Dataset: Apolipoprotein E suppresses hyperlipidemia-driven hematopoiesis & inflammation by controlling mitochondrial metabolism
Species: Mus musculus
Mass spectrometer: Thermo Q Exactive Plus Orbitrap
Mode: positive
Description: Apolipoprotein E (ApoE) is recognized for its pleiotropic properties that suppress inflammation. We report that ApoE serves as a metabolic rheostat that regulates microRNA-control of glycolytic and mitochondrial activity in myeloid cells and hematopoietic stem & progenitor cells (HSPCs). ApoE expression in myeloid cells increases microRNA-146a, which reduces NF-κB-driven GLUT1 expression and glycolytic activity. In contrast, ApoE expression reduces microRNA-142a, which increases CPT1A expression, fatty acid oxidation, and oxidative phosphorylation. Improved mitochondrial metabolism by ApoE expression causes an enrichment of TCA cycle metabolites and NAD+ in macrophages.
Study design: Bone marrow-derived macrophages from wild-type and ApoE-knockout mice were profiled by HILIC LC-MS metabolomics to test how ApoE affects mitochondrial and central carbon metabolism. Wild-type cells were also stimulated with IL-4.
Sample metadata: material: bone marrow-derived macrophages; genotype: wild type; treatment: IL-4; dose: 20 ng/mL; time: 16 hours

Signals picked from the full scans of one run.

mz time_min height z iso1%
347.085 11.86 1.7e5 - -
464.129 11.86 1.6e5 - -
76.039 11.86 1.6e5 - -
320.969 11.86 1.5e5 - -
266.160 11.86 1.5e5 - -
435.096 11.86 1.5e5 - -
517.083 11.86 1.1e5 - -
604.043 11.86 1.1e5 - -
245.114 11.86 8.1e4 - -
196.941 11.86 7.2e4 - -
260.074 11.86 6.9e4 - -
208.162 11.86 6.4e4 - -
134.967 11.89 1.0e6 - -
173.021 11.89 5.4e5 - -
560.079 11.89 4.3e5 - -
227.064 11.89 4.2e5 - -
249.046 11.89 4.0e5 - -
232.959 11.89 2.6e5 - -
195.003 11.89 2.5e5 - -
582.061 11.89 2.4e5 - -
320.954 11.89 1.8e5 - -
129.139 11.89 1.6e5 - -
298.988 11.89 1.5e5 - -
271.028 11.89 1.4e5 - -
221.014 11.89 1.4e5 - -
254.941 11.89 1.3e5 - -
258.011 11.89 1.2e5 - -
194.032 11.89 9.6e4 - -
369.067 11.89 9.6e4 - -
274.944 11.89 9.3e4 - -
190.047 11.89 8.2e4 - -
254.926 11.89 7.8e4 - -
328.962 11.89 7.7e4 - -
105.002 11.89 7.3e4 - -
257.984 11.89 7.1e4 - -
376.090 11.91 2.8e5 - -
398.073 11.91 1.4e5 - -
345.106 11.91 1.2e5 - -
211.273 11.91 9.5e4 - -
420.055 11.91 8.1e4 - -
